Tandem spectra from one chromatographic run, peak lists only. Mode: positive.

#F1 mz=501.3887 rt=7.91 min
strong (>30%): 501.3877
medium (5-30%): 499.3865
weak (<5%): 415.1919 416.2007 433.2017

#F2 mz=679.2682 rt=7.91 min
strong (>30%): 337.1125 365.1440 677.4966
medium (5-30%): 338.1151 366.1493
weak (<5%): 367.1531 677.2557

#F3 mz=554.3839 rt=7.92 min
strong (>30%): 554.3828
weak (<5%): 133.0900 551.3422 551.3797 552.3809

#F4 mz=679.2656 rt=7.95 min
strong (>30%): 337.1114 365.1430 677.4942
medium (5-30%): 338.1159 366.1474

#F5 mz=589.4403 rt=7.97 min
strong (>30%): 411.3717 589.4421
medium (5-30%): 412.3744
weak (<5%): 393.3700 413.3769 429.3776 430.3901 558.0288

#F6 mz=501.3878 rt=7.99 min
strong (>30%): 501.3874
medium (5-30%): 499.3875
weak (<5%): 415.1898 433.2084 451.2190 498.3770 499.2994

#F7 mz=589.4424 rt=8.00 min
strong (>30%): 411.3719 589.4415
medium (5-30%): 412.3738
weak (<5%): 149.0624 333.2910 403.2432 413.3763 429.3772 554.3918 586.3760 587.4169

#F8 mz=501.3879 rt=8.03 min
strong (>30%): 501.3878
medium (5-30%): 499.3851
weak (<5%): 415.1864

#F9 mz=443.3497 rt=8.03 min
strong (>30%): 443.3448
medium (5-30%): 259.0372 441.3264
weak (<5%): 133.1049

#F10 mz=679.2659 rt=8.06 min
strong (>30%): 337.1127 365.1440
medium (5-30%): 338.1142 366.1481 677.4952
weak (<5%): 367.1395

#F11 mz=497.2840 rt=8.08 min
strong (>30%): 441.2200 497.2884
medium (5-30%): 89.0624 105.0342 133.0874 365.1562 365.1981 385.1534 386.1617 393.2008 439.2041 442.2217 495.2724 495.3447

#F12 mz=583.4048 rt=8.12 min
strong (>30%): 583.4070
weak (<5%): 337.1176 580.3804 581.3069 581.3526

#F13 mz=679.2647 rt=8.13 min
strong (>30%): 337.1112 365.1430
medium (5-30%): 338.1169 366.1467 677.4950
weak (<5%): 367.1482

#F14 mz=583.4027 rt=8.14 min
strong (>30%): 583.4041
weak (<5%): 337.1109 580.3541 580.3958 580.8947 581.2931 581.4056

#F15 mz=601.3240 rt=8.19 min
strong (>30%): 315.1029 601.3232
medium (5-30%): 179.0715 259.0388 316.1082 471.1846 499.2536 527.2490 545.2598
weak (<5%): 177.0322 180.0770 197.0836 213.0335 215.0483 231.0481 241.0257 260.0439 365.1418 371.1280 397.1100 415.1227 425.1788 427.1981 443.1896 445.2086 453.1748 472.1864 489.1907 500.2548 501.2693 502.2703 528.2471 529.2561 546.2630 547.2646

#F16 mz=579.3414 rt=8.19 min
strong (>30%): 180.9933 235.0047 262.9998
medium (5-30%): 152.9975 162.9832 199.0038 216.9948 219.0099 237.0563 244.9880 264.0039 319.0644 449.2001
weak (<5%): 181.9987 191.0143 236.0094 275.0738 281.0098 291.0680 293.1222 337.0766 375.1285 393.1399 576.4247

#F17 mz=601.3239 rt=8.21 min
strong (>30%): 315.1033 601.3233
medium (5-30%): 179.0715 259.0390 316.1070 471.1858 499.2536 527.2478 545.2596
weak (<5%): 159.0210 177.0317 180.0755 197.0809 213.0342 215.0476 233.0952 241.0305 260.0424 287.1089 317.1086 333.1140 369.1142 371.1289 397.1098 415.1169 427.1969 443.1901 445.2017 472.1866 489.1984 500.2557 501.2702 502.2752 528.2523 529.2584 546.2642

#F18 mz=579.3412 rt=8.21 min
strong (>30%): 180.9932 235.0045 263.0003
medium (5-30%): 152.9970 162.9830 199.0043 216.9935 219.0098 237.0561 244.9883 264.0042 319.0656 393.1387 449.2016
weak (<5%): 181.9980 188.9983 191.0135 207.0078 236.0104 275.0722 281.0099 291.0686 293.1195 337.0774 375.1282

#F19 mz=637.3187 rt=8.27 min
strong (>30%): 393.0947 525.1913 581.2548 582.2578 637.3190
medium (5-30%): 147.1193 337.0307 394.0983 469.1280 526.1943 583.2614
weak (<5%): 239.0517 338.0336 470.1333

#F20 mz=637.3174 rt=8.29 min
strong (>30%): 393.0939 525.1911 581.2550 582.2588 637.3188
medium (5-30%): 147.1198 337.0311 394.0972 526.1952
weak (<5%): 239.0500 295.1171 337.1107 338.0329 469.1283 583.2612

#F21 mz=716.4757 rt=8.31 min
strong (>30%): 716.4741
weak (<5%): 133.0885 337.1059 399.2186 409.2764 438.2957 447.3034 467.3209 659.3081 713.4734 714.4465 714.9091

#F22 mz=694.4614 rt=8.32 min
strong (>30%): 691.5095 694.4604
medium (5-30%): 581.2514 637.3237 659.3022 692.5157
weak (<5%): 89.0602 133.0880 337.1082 365.1395 411.1401 525.1971 638.3207 692.3856 692.8939

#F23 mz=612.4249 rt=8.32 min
strong (>30%): 612.4251
medium (5-30%): 609.3903
weak (<5%): 269.1394 283.2696 315.0991 608.8954 609.3337 609.4357 609.8917 609.9234 610.3181 610.4073

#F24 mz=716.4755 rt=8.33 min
strong (>30%): 716.4738
medium (5-30%): 133.0871 337.1132 409.2729 467.3105 714.4722
weak (<5%): 166.0874 543.3282 713.4861

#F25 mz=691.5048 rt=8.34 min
strong (>30%): 691.5095
medium (5-30%): 133.0896 337.1078 689.3746 689.4332
weak (<5%): 177.1195 637.3167 688.4208 689.4944

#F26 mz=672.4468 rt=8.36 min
strong (>30%): 672.4482
medium (5-30%): 670.3769
weak (<5%): 133.0905 144.0791 333.1880 337.1042 365.1469 669.3500 669.4164 669.4959 669.9437 670.4565 670.9034

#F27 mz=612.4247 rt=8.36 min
strong (>30%): 612.4255
medium (5-30%): 608.8921 609.4138
weak (<5%): 117.0946 259.0371 315.1102 317.1801 337.1152 389.1769 609.3302 609.3857 609.8829 610.3517

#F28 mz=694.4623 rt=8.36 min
strong (>30%): 691.5062 692.5160 694.4612
medium (5-30%): 337.1131 581.2545 637.3146 659.3018 663.4139 691.3924 691.8932 692.3832

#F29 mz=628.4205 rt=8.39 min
strong (>30%): 628.4182
weak (<5%): 89.0648 105.0360 133.0883 177.1159 337.1073 489.3464 563.0377 621.4267 622.4251 625.0489 625.3444 625.4203 625.8886 626.3546 626.4034 626.8699

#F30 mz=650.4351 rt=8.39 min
strong (>30%): 337.1108
medium (5-30%): 338.1144 647.4800 650.4316
weak (<5%): 339.1175 648.4842

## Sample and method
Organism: Homo sapiens
Mass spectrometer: maXis
Preparation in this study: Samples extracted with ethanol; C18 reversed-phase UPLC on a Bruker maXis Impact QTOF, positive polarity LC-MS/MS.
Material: skin swab
Clinical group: healthy late preterm infant
Method: C18 RP-UPLC maXis Impact positive mode
